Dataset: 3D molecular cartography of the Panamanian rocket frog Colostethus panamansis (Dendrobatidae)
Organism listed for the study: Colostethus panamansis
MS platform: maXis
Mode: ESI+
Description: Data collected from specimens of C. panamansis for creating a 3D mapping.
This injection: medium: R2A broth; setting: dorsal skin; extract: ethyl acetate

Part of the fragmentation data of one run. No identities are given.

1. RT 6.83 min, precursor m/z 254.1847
(98.071,47)  (125.086,107)  (130.067,23)
(137.089,19)  (155.099,80)  (167.141,182)
(177.159,19)  (194.158,77)  (195.140,999)
(196.141,95)  (210.152,23)  (216.059,21)
(229.070,21)  (237.123,18)

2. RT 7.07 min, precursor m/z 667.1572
(127.056,62)  (131.107,59)  (165.078,63)
(213.131,95)  (240.953,93)  (260.151,63)
(450.889,60)  (451.806,77)  (538.025,66)
(540.080,116)  (558.102,60)  (622.120,999)
(623.119,273)  (654.391,59)

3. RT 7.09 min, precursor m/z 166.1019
(103.067,523)  (119.094,43)  (120.096,999)
(126.074,42)  (137.090,48)  (151.048,58)

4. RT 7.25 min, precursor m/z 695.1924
(120.098,106)  (136.081,467)  (137.081,39)
(166.109,999)  (167.115,86)  (302.054,39)
(320.056,49)  (321.066,32)  (333.159,46)
(348.119,491)  (349.129,73)  (563.797,39)
(622.110,122)  (623.122,44)

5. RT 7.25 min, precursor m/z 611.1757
(119.055,38)  (136.044,33)  (136.080,903)
(137.080,45)  (213.122,31)  (250.128,27)
(306.166,26)  (340.671,26)  (348.120,999)
(349.128,130)  (350.131,27)  (398.205,25)
(417.278,28)  (429.030,25)

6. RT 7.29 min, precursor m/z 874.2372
(136.082,74)  (166.109,109)  (188.098,79)
(229.185,52)  (313.237,42)  (343.252,41)
(348.119,999)  (349.121,260)  (370.106,48)
(376.198,43)  (398.863,40)  (445.055,39)
(448.007,38)  (530.219,39)

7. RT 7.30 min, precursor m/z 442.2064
(120.099,150)  (130.070,153)  (152.079,90)
(166.078,205)  (167.105,124)  (174.096,124)
(195.100,207)  (213.117,999)  (214.121,87)
(229.185,109)  (262.173,92)  (277.123,246)
(304.173,103)  (305.185,81)

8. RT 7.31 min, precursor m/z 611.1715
(97.044,21)  (136.081,929)  (137.087,93)
(152.077,26)  (225.197,22)  (229.109,28)
(229.190,24)  (251.169,25)  (298.015,22)
(348.118,999)  (349.118,135)  (349.278,31)
(514.811,22)  (557.319,26)

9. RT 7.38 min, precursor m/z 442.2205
(152.086,123)  (153.136,89)  (166.080,192)
(167.109,90)  (195.101,220)  (213.117,999)
(214.121,107)  (243.151,95)  (258.166,82)
(277.122,123)  (286.174,123)  (360.208,117)
(396.241,84)  (406.228,203)

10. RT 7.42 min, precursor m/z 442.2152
(120.098,325)  (142.073,97)  (174.104,103)
(195.103,203)  (213.118,999)  (214.124,132)
(217.157,148)  (244.151,109)  (260.109,106)
(277.128,134)  (286.163,138)  (378.222,108)
(396.251,149)  (406.228,215)

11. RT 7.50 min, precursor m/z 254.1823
(98.074,52)  (125.091,125)  (133.070,56)
(134.077,56)  (154.082,43)  (167.140,75)
(169.157,68)  (181.082,47)  (190.032,41)
(194.156,96)  (195.140,999)  (196.147,94)
(197.154,259)  (198.164,68)

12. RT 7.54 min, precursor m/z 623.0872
(289.985,76)  (309.996,49)  (332.001,112)
(352.011,103)  (394.027,250)  (414.035,141)
(416.032,144)  (456.054,216)  (458.051,57)
(476.062,269)  (478.058,388)  (540.084,999)
(541.087,113)  (558.096,319)

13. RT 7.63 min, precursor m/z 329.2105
(105.049,63)  (120.092,63)  (127.103,999)
(155.101,591)  (155.134,47)  (156.105,133)
(169.113,58)  (169.156,284)  (175.129,68)
(197.157,102)  (226.188,114)  (254.185,65)
(260.159,72)  (272.203,82)

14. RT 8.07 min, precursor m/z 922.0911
(201.148,551)  (304.150,585)  (313.996,795)
(406.236,612)  (447.069,557)  (471.047,544)
(518.665,714)  (581.158,639)  (611.381,612)
(656.061,564)  (656.131,598)  (678.094,999)
(706.882,537)  (859.393,557)

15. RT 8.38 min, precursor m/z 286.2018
(127.105,999)  (129.123,138)  (132.119,173)
(152.077,268)  (155.102,205)  (157.117,172)
(166.125,130)  (182.115,150)  (183.174,228)
(184.178,216)  (189.156,142)  (215.167,144)
(229.189,475)  (269.190,156)

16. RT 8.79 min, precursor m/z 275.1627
(113.086,84)  (118.080,105)  (120.096,313)
(130.085,98)  (132.099,256)  (146.080,137)
(157.081,149)  (178.112,68)  (183.115,67)
(184.115,293)  (188.097,63)  (212.149,999)
(213.150,140)  (231.150,66)

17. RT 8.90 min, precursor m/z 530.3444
(120.098,45)  (127.105,258)  (128.107,31)
(155.103,381)  (156.101,40)  (183.176,54)
(217.162,35)  (229.188,999)  (230.192,118)
(245.161,29)  (284.181,105)  (302.192,44)
(326.168,29)  (376.278,35)

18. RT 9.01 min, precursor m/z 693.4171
(136.081,446)  (155.103,409)  (169.159,410)
(226.187,182)  (254.186,214)  (266.154,210)
(272.201,382)  (329.235,320)  (337.234,400)
(348.121,999)  (349.123,123)  (365.239,228)
(422.266,524)  (423.264,128)

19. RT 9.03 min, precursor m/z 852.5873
(136.081,173)  (169.159,143)  (226.149,150)
(229.187,999)  (230.187,207)  (244.162,140)
(245.120,170)  (314.211,191)  (348.121,423)
(381.270,188)  (548.350,269)  (622.120,189)
(850.477,159)  (850.622,241)

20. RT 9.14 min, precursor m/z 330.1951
(96.059,102)  (106.066,265)  (129.085,227)
(141.088,123)  (172.162,95)  (183.137,130)
(197.158,999)  (198.160,269)  (201.152,108)
(202.078,97)  (211.140,81)  (212.136,74)
(265.912,73)  (284.221,133)

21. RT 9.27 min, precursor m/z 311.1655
(107.064,520)  (108.069,140)  (114.059,113)
(119.066,147)  (120.096,382)  (130.084,133)
(132.101,90)  (136.094,999)  (137.096,142)
(146.082,117)  (177.127,201)  (205.130,187)
(238.159,233)  (283.183,127)

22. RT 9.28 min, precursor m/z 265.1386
(119.847,61)  (134.066,176)  (151.102,72)
(156.053,57)  (165.052,73)  (166.072,58)
(167.050,59)  (176.045,53)  (177.145,55)
(179.074,55)  (182.074,999)  (183.076,77)
(194.074,100)  (218.157,59)

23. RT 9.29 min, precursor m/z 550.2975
(136.094,999)  (137.100,105)  (178.109,170)
(192.091,141)  (197.158,219)  (205.131,146)
(213.122,141)  (223.137,519)  (225.154,284)
(229.189,207)  (230.147,144)  (239.134,232)
(251.137,135)  (429.275,125)

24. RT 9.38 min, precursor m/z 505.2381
(136.094,213)  (137.093,21)  (185.114,24)
(197.158,22)  (202.118,21)  (213.116,23)
(214.117,38)  (226.155,21)  (231.131,999)
(232.134,86)  (247.142,117)  (248.147,36)
(279.164,30)  (300.162,23)

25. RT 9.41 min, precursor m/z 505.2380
(102.068,65)  (120.098,86)  (125.089,34)
(136.094,319)  (198.150,35)  (213.123,65)
(217.115,35)  (231.131,999)  (232.133,83)
(242.125,38)  (245.118,34)  (247.144,203)
(259.142,68)  (296.147,39)

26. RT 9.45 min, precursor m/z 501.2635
(102.069,355)  (130.068,326)  (148.083,219)
(167.104,90)  (180.124,62)  (195.103,124)
(197.158,999)  (198.156,123)  (213.119,119)
(225.154,240)  (241.117,574)  (259.129,604)
(260.135,160)  (354.220,64)

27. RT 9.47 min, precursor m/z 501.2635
(102.069,276)  (130.068,303)  (148.083,236)
(167.106,68)  (197.156,999)  (198.163,79)
(213.117,60)  (215.172,59)  (225.156,181)
(241.119,476)  (242.115,85)  (243.124,111)
(259.130,508)  (260.131,94)

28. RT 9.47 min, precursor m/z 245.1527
(141.123,95)  (145.096,175)  (154.092,72)
(169.157,108)  (170.096,271)  (172.112,999)
(173.115,261)  (197.156,338)  (198.093,808)
(199.097,237)  (200.109,113)  (216.107,657)
(217.111,150)  (243.122,551)

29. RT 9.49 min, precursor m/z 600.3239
(102.069,554)  (129.086,194)  (181.123,440)
(197.157,999)  (209.122,607)  (215.171,579)
(229.186,356)  (243.172,134)  (263.182,200)
(279.176,178)  (310.190,144)  (338.185,877)
(339.189,133)  (423.285,393)

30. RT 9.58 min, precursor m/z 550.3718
(116.085,162)  (183.174,999)  (184.181,139)
(190.136,106)  (195.139,127)  (197.155,429)
(211.174,401)  (229.188,869)  (230.201,161)
(239.172,525)  (247.167,107)  (322.226,475)
(326.257,711)  (407.323,139)

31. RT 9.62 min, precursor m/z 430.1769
(183.083,42)  (225.108,26)  (251.092,30)
(253.110,39)  (268.124,20)  (271.124,23)
(279.091,26)  (296.122,999)  (297.123,184)
(298.123,14)  (338.137,22)  (394.179,17)
(412.185,100)  (413.189,25)

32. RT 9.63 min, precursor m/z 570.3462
(120.098,30)  (136.078,55)  (166.109,22)
(167.143,22)  (183.135,47)  (195.140,50)
(225.154,51)  (263.178,959)  (264.183,184)
(308.207,61)  (314.235,36)  (360.244,999)
(361.246,184)  (362.251,40)

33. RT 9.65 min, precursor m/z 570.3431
(126.071,49)  (136.083,95)  (183.139,106)
(195.144,69)  (211.136,41)  (213.157,35)
(225.155,107)  (230.146,33)  (247.143,28)
(263.177,999)  (264.182,140)  (308.202,62)
(360.245,981)  (361.247,245)

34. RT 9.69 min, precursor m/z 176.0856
(103.070,193)  (104.073,17)  (112.124,15)
(117.078,19)  (122.067,20)  (123.102,15)
(130.083,999)  (130.119,21)  (131.086,119)

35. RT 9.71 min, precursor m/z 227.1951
(98.110,161)  (108.058,88)  (114.108,619)
(123.108,87)  (134.115,83)  (154.183,786)
(158.049,242)  (167.083,107)  (182.178,637)
(186.083,112)  (199.208,133)  (200.207,82)
(212.069,999)  (213.067,86)

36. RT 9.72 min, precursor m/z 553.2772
(120.098,543)  (136.082,79)  (166.111,999)
(183.141,93)  (189.117,107)  (207.147,87)
(231.148,581)  (232.149,97)  (277.158,670)
(278.169,126)  (299.140,87)  (321.218,90)
(324.194,90)  (376.198,81)

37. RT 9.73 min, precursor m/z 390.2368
(120.098,999)  (121.103,107)  (132.118,177)
(149.044,41)  (186.117,164)  (187.123,54)
(197.122,34)  (216.090,41)  (223.185,34)
(230.130,59)  (231.147,632)  (232.150,66)
(279.174,35)  (279.214,47)

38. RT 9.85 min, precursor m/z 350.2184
(97.084,62)  (105.084,112)  (133.081,67)
(134.085,54)  (136.080,301)  (144.096,63)
(146.116,68)  (190.150,999)  (191.153,122)
(201.133,314)  (203.132,59)  (241.150,52)
(244.121,56)  (305.137,60)

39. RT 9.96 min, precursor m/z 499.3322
(120.095,274)  (131.065,272)  (136.082,324)
(177.063,313)  (192.060,999)  (194.071,387)
(195.071,385)  (195.105,297)  (216.133,286)
(248.178,288)  (290.278,340)  (368.266,367)
(370.129,349)  (497.324,284)

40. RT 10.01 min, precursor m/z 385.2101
(96.037,25)  (117.072,26)  (120.099,135)
(129.089,58)  (146.117,999)  (147.121,124)
(148.100,23)  (192.131,441)  (193.134,70)
(237.154,27)  (285.167,37)  (339.222,151)
(340.224,38)  (383.265,55)

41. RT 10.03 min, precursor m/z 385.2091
(103.071,50)  (105.085,37)  (118.084,32)
(120.097,103)  (129.088,29)  (146.117,999)
(147.120,108)  (174.123,27)  (180.091,30)
(192.130,521)  (193.133,73)  (268.172,36)
(293.204,37)  (339.221,139)

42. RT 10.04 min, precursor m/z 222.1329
(108.061,83)  (117.072,83)  (120.099,999)
(121.099,285)  (123.104,78)  (133.080,78)
(135.112,77)  (153.031,73)  (166.111,87)
(181.129,108)  (191.035,186)  (194.110,100)
(207.075,93)  (209.042,409)

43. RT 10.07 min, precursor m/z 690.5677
(95.100,114)  (172.102,136)  (219.244,119)
(239.278,125)  (254.130,196)  (280.307,120)
(313.312,130)  (330.109,168)  (414.245,110)
(458.286,99)  (547.556,189)  (549.566,999)
(550.571,302)  (551.576,232)

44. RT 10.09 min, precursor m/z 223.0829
(123.107,200)  (123.136,244)  (127.127,207)
(136.124,189)  (147.032,175)  (165.137,173)
(165.158,216)  (178.109,216)  (190.096,260)
(191.028,323)  (207.062,999)  (209.062,548)
(210.051,184)  (211.042,228)

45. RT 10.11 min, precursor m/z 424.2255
(103.067,77)  (120.097,999)  (144.084,45)
(144.106,71)  (150.087,50)  (166.108,131)
(186.118,71)  (221.127,47)  (230.139,63)
(231.148,295)  (256.122,45)  (282.190,47)
(309.219,55)  (360.196,45)

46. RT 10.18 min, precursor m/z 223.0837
(118.059,234)  (131.092,243)  (137.092,758)
(158.089,212)  (162.080,248)  (163.109,234)
(165.154,231)  (169.061,224)  (179.153,286)
(191.024,384)  (207.065,999)  (209.038,770)
(210.035,436)  (211.031,298)

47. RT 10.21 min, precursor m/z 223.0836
(105.049,295)  (107.078,336)  (130.079,395)
(137.089,699)  (151.047,306)  (151.147,241)
(160.102,238)  (162.988,238)  (169.059,503)
(181.166,244)  (202.069,263)  (207.069,452)
(209.042,999)  (210.045,395)

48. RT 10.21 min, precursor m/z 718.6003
(109.113,117)  (121.118,116)  (135.135,107)
(189.128,80)  (256.113,86)  (313.336,80)
(330.105,153)  (341.141,90)  (349.139,83)
(575.600,428)  (576.593,207)  (577.610,999)
(578.612,575)  (579.608,133)

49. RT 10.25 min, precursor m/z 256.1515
(98.107,119)  (112.064,60)  (126.082,82)
(127.069,49)  (140.141,57)  (144.122,65)
(166.116,48)  (168.137,807)  (169.137,52)
(208.127,44)  (212.158,51)  (214.150,999)
(215.154,128)  (225.076,118)

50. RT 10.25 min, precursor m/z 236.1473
(103.069,157)  (104.074,53)  (118.084,43)
(119.078,59)  (120.098,999)  (121.094,63)
(133.089,46)  (143.056,43)  (146.081,97)
(148.120,62)  (166.102,47)  (173.074,46)
(187.043,45)  (192.137,56)

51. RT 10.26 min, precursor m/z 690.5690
(135.134,79)  (136.079,148)  (237.254,67)
(282.129,57)  (311.300,59)  (330.118,110)
(378.165,72)  (411.109,62)  (547.558,74)
(549.564,999)  (550.575,320)  (551.586,316)
(552.578,98)  (622.121,84)

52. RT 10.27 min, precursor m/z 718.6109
(135.142,123)  (136.075,113)  (162.078,92)
(239.272,136)  (265.292,103)  (280.306,152)
(331.076,96)  (419.220,83)  (575.605,277)
(576.554,86)  (577.603,999)  (578.560,163)
(578.607,484)  (579.615,159)

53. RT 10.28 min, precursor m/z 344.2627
(101.092,69)  (109.117,59)  (125.111,56)
(127.135,112)  (141.121,145)  (159.068,61)
(169.120,66)  (183.166,54)  (184.096,62)
(184.196,999)  (185.196,78)  (201.134,63)
(211.138,87)  (262.141,71)

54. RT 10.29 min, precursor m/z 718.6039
(189.119,50)  (200.105,55)  (201.156,99)
(217.114,56)  (239.274,100)  (266.294,68)
(308.341,74)  (339.342,124)  (341.197,62)
(575.592,266)  (577.601,999)  (578.603,239)
(578.650,63)  (579.610,92)

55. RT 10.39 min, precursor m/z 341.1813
(182.112,471)  (206.116,286)  (207.120,270)
(208.120,171)  (221.104,159)  (222.122,136)
(249.176,635)  (261.181,140)  (277.174,739)
(295.188,999)  (305.175,638)  (306.173,132)
(323.188,969)  (324.190,250)

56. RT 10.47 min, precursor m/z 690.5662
(95.112,39)  (123.135,59)  (135.138,38)
(219.241,35)  (237.252,69)  (239.274,85)
(280.319,36)  (311.305,49)  (313.323,35)
(547.557,117)  (549.574,999)  (550.572,374)
(551.590,216)  (552.595,84)

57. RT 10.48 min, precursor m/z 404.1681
(136.082,999)  (137.029,60)  (137.085,125)
(152.086,57)  (155.038,103)  (163.992,63)
(167.086,80)  (184.100,68)  (195.089,57)
(197.112,55)  (199.095,61)  (290.872,53)
(304.127,66)  (325.201,58)

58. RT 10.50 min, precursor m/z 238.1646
(105.055,31)  (108.095,31)  (109.077,29)
(109.117,35)  (119.069,35)  (123.062,62)
(135.127,34)  (136.133,135)  (137.079,33)
(137.117,43)  (148.098,140)  (178.149,999)
(179.152,123)  (194.108,49)

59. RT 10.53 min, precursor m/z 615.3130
(175.161,47)  (197.162,57)  (323.147,40)
(359.184,51)  (398.216,40)  (486.295,45)
(551.318,64)  (553.334,49)  (567.322,61)
(568.326,46)  (569.330,999)  (570.339,316)
(571.344,764)  (572.343,226)

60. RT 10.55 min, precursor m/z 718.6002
(95.098,47)  (149.153,32)  (219.247,37)
(239.270,85)  (247.277,46)  (265.293,72)
(280.311,61)  (308.347,87)  (339.341,50)
(575.593,269)  (576.595,81)  (577.604,999)
(578.612,391)  (579.615,98)

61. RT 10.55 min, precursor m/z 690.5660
(97.112,39)  (109.116,40)  (121.121,72)
(135.139,31)  (219.249,43)  (237.258,97)
(280.303,115)  (313.325,39)  (547.555,131)
(548.561,34)  (549.571,999)  (550.573,362)
(551.585,291)  (552.584,48)

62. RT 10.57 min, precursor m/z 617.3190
(247.146,87)  (337.001,91)  (373.147,86)
(394.046,125)  (416.027,83)  (478.055,114)
(540.086,172)  (551.303,146)  (569.261,119)
(569.333,628)  (570.324,248)  (571.342,999)
(572.358,222)  (573.342,201)

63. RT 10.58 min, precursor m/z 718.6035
(95.100,76)  (109.118,36)  (237.259,46)
(239.270,60)  (265.294,87)  (308.338,42)
(309.340,44)  (311.304,32)  (339.346,42)
(575.585,140)  (576.593,89)  (577.607,999)
(578.611,353)  (579.613,86)

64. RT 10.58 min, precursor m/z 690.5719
(95.102,44)  (135.132,56)  (237.250,76)
(239.272,127)  (280.306,70)  (282.327,51)
(311.310,62)  (313.316,52)  (547.553,119)
(548.558,105)  (549.569,999)  (550.576,459)
(551.584,363)  (552.590,112)

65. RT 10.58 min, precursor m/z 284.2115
(98.075,172)  (138.077,81)  (140.085,75)
(140.125,166)  (141.132,119)  (152.128,108)
(170.143,266)  (182.145,219)  (196.160,116)
(196.178,72)  (220.203,79)  (238.214,999)
(239.125,79)  (239.217,178)

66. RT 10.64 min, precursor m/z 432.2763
(107.100,303)  (111.059,43)  (112.062,30)
(119.103,999)  (120.111,35)  (129.075,90)
(135.100,552)  (136.104,68)  (182.158,68)
(198.085,30)  (281.184,39)  (311.347,28)
(345.185,32)  (430.349,47)

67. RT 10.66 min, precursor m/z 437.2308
(114.073,999)  (145.095,467)  (152.078,459)
(157.158,487)  (166.080,436)  (185.035,464)
(204.139,431)  (208.125,615)  (222.183,623)
(225.126,443)  (249.191,539)  (310.363,456)
(374.228,467)  (375.237,500)

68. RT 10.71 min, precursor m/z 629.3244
(539.348,18)  (565.339,84)  (566.342,35)
(567.347,63)  (581.355,95)  (582.351,114)
(583.282,18)  (583.348,999)  (584.353,361)
(585.361,543)  (586.363,133)  (587.359,24)
(593.336,23)  (611.337,25)

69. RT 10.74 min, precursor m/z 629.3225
(207.180,24)  (539.352,25)  (565.334,132)
(566.343,50)  (567.350,78)  (581.352,101)
(582.356,112)  (583.348,999)  (584.354,419)
(585.362,985)  (586.365,250)  (587.369,101)
(595.347,38)  (611.348,29)

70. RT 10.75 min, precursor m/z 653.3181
(247.185,209)  (289.200,283)  (303.166,202)
(337.285,417)  (339.266,225)  (385.169,369)
(401.181,372)  (403.184,279)  (409.149,293)
(590.333,208)  (607.332,212)  (609.357,202)
(625.361,205)  (651.340,999)

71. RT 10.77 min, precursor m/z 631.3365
(565.340,98)  (566.344,49)  (567.354,94)
(568.347,42)  (569.356,37)  (570.332,24)
(582.356,42)  (583.350,637)  (584.352,312)
(585.364,999)  (586.366,361)  (587.376,282)
(588.375,59)  (589.379,35)

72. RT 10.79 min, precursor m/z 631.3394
(543.339,32)  (565.339,56)  (566.342,37)
(567.354,81)  (568.352,50)  (569.368,42)
(571.341,25)  (582.351,72)  (583.351,625)
(584.356,256)  (585.362,999)  (586.369,411)
(587.373,369)  (588.385,73)

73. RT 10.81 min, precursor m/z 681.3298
(163.096,389)  (287.198,457)  (333.248,411)
(367.260,310)  (424.236,314)  (537.567,876)
(538.537,312)  (538.572,506)  (539.566,302)
(590.371,307)  (591.364,999)  (635.373,660)
(679.516,530)  (679.552,440)

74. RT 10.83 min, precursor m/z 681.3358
(216.138,429)  (248.119,316)  (337.278,323)
(357.204,360)  (365.194,339)  (367.155,384)
(381.249,337)  (537.556,548)  (538.567,451)
(591.359,999)  (622.125,306)  (668.357,299)
(678.544,384)  (679.576,626)

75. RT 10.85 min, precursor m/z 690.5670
(95.098,30)  (97.114,26)  (123.133,31)
(135.136,46)  (237.257,61)  (239.269,100)
(280.302,41)  (313.324,36)  (547.555,156)
(548.554,51)  (549.571,999)  (550.571,371)
(551.585,296)  (552.587,97)

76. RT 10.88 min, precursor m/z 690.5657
(109.119,40)  (121.121,37)  (237.254,105)
(280.309,52)  (282.322,58)  (311.309,38)
(313.316,65)  (547.553,109)  (548.544,42)
(548.578,36)  (549.570,999)  (550.568,377)
(551.584,384)  (552.588,80)

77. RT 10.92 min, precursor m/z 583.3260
(123.047,621)  (144.068,556)  (166.076,621)
(171.048,702)  (202.085,497)  (263.167,923)
(311.116,535)  (311.197,702)  (311.224,556)
(312.169,632)  (341.973,999)  (350.222,616)
(408.412,513)  (456.200,556)

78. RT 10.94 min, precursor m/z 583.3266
(165.061,565)  (189.115,999)  (219.161,481)
(294.205,565)  (297.198,518)  (298.117,485)
(302.178,490)  (307.077,528)  (337.292,631)
(388.055,476)  (407.292,476)  (488.359,471)
(580.345,490)  (580.481,575)

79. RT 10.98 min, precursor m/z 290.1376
(103.068,185)  (107.064,108)  (128.056,74)
(132.100,269)  (174.118,89)  (178.113,183)
(186.121,221)  (202.126,363)  (203.126,86)
(242.189,160)  (248.138,869)  (249.145,176)
(249.220,999)  (250.225,98)

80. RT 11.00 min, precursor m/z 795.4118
(179.049,567)  (224.135,583)  (247.084,567)
(285.103,594)  (289.216,616)  (307.186,643)
(308.211,686)  (343.222,670)  (357.090,535)
(387.200,654)  (399.273,691)  (705.451,999)
(706.458,838)  (749.444,767)

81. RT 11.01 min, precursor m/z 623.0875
(245.976,68)  (289.994,63)  (332.002,159)
(352.015,117)  (374.021,69)  (394.028,315)
(414.043,162)  (416.035,142)  (456.057,248)
(476.066,256)  (478.062,336)  (540.089,999)
(541.095,159)  (558.102,392)

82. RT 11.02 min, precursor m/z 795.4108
(119.139,908)  (173.106,696)  (232.051,832)
(245.151,870)  (287.205,954)  (323.284,704)
(401.291,938)  (422.122,946)  (461.213,756)
(479.179,787)  (500.225,999)  (569.514,795)
(695.947,726)  (705.476,719)

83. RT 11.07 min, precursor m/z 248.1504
(103.069,163)  (110.076,217)  (120.093,115)
(128.080,374)  (143.111,209)  (144.101,358)
(156.105,114)  (160.136,999)  (161.137,130)
(184.138,593)  (185.145,179)  (202.154,763)
(203.172,161)  (206.147,204)

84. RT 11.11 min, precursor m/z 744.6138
(120.984,107)  (124.109,97)  (164.027,118)
(165.178,101)  (247.281,173)  (332.186,107)
(356.172,118)  (407.253,82)  (585.382,85)
(603.628,999)  (604.621,544)  (741.365,87)
(741.434,92)  (741.644,88)

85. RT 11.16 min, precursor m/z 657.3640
(188.100,80)  (235.212,68)  (283.158,87)
(340.171,78)  (356.199,79)  (403.197,90)
(417.308,70)  (594.374,80)  (609.382,127)
(610.400,122)  (611.383,999)  (612.386,311)
(613.395,271)  (657.358,128)

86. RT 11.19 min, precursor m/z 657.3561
(337.280,124)  (365.208,127)  (543.275,135)
(593.376,111)  (599.332,120)  (600.342,129)
(609.386,155)  (611.390,999)  (612.390,351)
(613.408,345)  (655.323,114)  (655.384,195)
(655.443,120)  (655.503,144)

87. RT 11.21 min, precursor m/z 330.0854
(95.100,86)  (103.071,101)  (125.133,90)
(130.012,124)  (132.100,75)  (135.136,72)
(136.078,189)  (141.023,119)  (144.065,999)
(145.068,180)  (155.081,87)  (187.049,94)
(287.210,73)  (308.719,79)

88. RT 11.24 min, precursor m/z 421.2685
(120.095,42)  (141.109,72)  (142.111,36)
(147.004,362)  (147.102,40)  (149.008,38)
(155.039,37)  (165.018,74)  (203.074,138)
(221.087,557)  (247.113,39)  (276.091,53)
(321.192,999)  (322.194,194)

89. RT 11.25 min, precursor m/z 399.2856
(98.998,551)  (101.113,79)  (125.017,103)
(143.032,323)  (186.105,69)  (194.142,102)
(199.101,999)  (243.133,132)  (296.338,362)
(297.335,69)  (299.205,208)  (300.203,70)
(336.269,102)  (384.222,81)

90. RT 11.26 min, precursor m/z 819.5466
(147.004,28)  (199.095,13)  (221.085,26)
(321.196,131)  (421.238,23)  (421.295,999)
(422.301,182)  (423.306,32)

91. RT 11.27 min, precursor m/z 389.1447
(149.068,53)  (167.080,79)  (169.056,83)
(207.064,104)  (223.092,251)  (224.098,78)
(225.077,999)  (226.079,313)  (227.057,103)
(281.092,67)  (282.099,72)  (299.107,377)
(300.109,65)  (317.115,60)
